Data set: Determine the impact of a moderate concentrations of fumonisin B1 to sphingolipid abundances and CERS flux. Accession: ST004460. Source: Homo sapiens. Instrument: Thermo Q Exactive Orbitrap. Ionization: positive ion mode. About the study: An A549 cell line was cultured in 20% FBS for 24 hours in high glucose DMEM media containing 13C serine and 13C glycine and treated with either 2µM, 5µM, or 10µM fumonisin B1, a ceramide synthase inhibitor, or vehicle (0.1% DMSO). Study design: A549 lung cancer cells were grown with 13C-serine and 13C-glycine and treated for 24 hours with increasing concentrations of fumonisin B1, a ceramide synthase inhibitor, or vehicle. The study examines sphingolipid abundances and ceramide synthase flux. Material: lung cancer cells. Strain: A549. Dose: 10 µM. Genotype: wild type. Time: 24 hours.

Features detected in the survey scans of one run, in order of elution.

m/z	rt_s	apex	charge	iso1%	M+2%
732.234	640	1.8e5	-	-	-
773.504	640	1.6e5	-	-	-
776.297	641	1.7e6	1	29	-
908.562	641	5.2e5	1	59	-
477.467	641	3.5e5	-	-	-
798.279	641	2.8e5	-	-	-
780.539	642	9.8e5	1	48	-
778.504	642	1.7e5	-	-	-
718.218	642	1.6e5	-	-	-
1563.050	642	1.6e5	1	111	-
479.482	643	1.7e6	1	32	-
883.531	643	7.5e5	-	-	-
784.513	643	4.0e5	1	43	-
1418.049	643	2.4e5	1	67	-
724.489	643	2.1e5	-	-	-
1647.070	643	2.0e5	-	-	-
496.509	643	1.1e6	1	32	-
740.549	643	1.1e6	1	40	-
876.629	643	4.5e5	-	-	-
893.610	643	4.1e5	-	-	-
871.531	643	2.9e5	1	58	-
663.516	643	2.8e5	-	-	-
501.464	643	2.3e5	-	-	-
716.202	643	1.8e5	-	-	-
429.089	644	1.8e6	1	26	19
445.120	644	1.6e6	1	27	24
589.519	644	9.6e5	1	52	-
359.028	644	4.9e5	-	-	-
866.575	644	4.8e5	1	41	-
567.529	644	4.3e5	-	-	-
716.463	644	3.1e5	-	-	-
495.527	644	3.0e5	-	-	-
1617.176	644	2.9e5	1	89	-
774.505	644	2.6e5	1	41	-
734.570	644	2.3e5	-	-	-
849.549	644	2.2e5	-	-	-
997.805	644	2.1e5	-	-	-
833.515	644	2.0e5	-	-	-
675.591	644	1.6e5	-	-	-
924.792	644	1.6e5	-	-	-
366.373	644	9.0e5	1	25	-
911.565	644	3.3e5	1	80	-
1732.282	644	2.3e5	1	125	-
836.636	644	2.3e5	-	-	-
531.548	644	2.1e5	-	-	-
1762.178	644	1.9e5	1	88	-
748.548	644	1.8e5	-	-	-
523.472	644	1.7e5	-	-	-
854.647	645	1.0e6	-	-	-
551.503	645	7.9e5	1	43	-
823.298	645	4.3e5	1	38	-
547.509	645	3.0e5	-	-	-
788.297	645	2.7e5	-	-	-
894.613	645	2.5e5	-	-	-
934.550	645	1.9e5	-	-	-
512.531	645	1.8e5	-	-	-
791.308	645	1.5e6	1	29	-
531.514	645	2.6e5	-	-	-
936.597	645	2.4e5	-	-	-
914.576	645	1.9e5	-	-	-
800.580	645	1.6e5	-	-	-
533.529	645	1.5e5	-	-	-
845.531	645	1.5e5	-	-	-
549.524	646	5.6e5	1	47	-
796.263	646	4.7e5	-	-	-
926.667	646	2.5e5	-	-	-
373.044	646	2.3e5	-	-	-
637.519	646	2.2e5	-	-	-
735.573	646	1.6e5	-	-	-
797.531	646	1.5e5	-	-	-
805.539	646	1.5e5	-	-	-
841.578	646	1.5e5	-	-	-
880.592	646	1.3e6	1	46	61
573.522	646	5.3e5	1	41	-
568.566	646	5.0e5	1	40	-
933.546	646	3.7e5	-	-	-
736.527	646	2.7e5	-	-	-
736.512	646	2.6e5	-	-	-
811.559	646	2.3e5	1	79	-
551.540	646	2.2e5	-	-	-
739.522	647	1.1e6	1	40	16
566.551	647	4.1e5	1	40	-
605.551	647	2.4e5	1	60	-
917.513	647	2.2e5	1	58	-
890.575	647	1.8e6	1	53	19
912.596	647	9.7e5	1	59	50
895.531	647	9.6e5	1	43	-
873.549	647	7.9e5	1	75	-
701.431	647	6.2e5	1	34	-
695.444	647	4.7e5	1	42	-
712.469	647	1.8e5	-	-	-
619.566	647	1.8e5	-	-	-
399.251	647	1.6e5	-	-	-
810.528	648	1.2e6	1	57	55
835.520	648	9.2e5	1	43	-
650.512	648	7.5e5	1	38	-
762.663	648	6.7e5	1	51	-
623.386	648	4.8e5	1	52	-
845.554	648	3.3e5	1	59	-
862.580	648	2.8e5	1	45	-
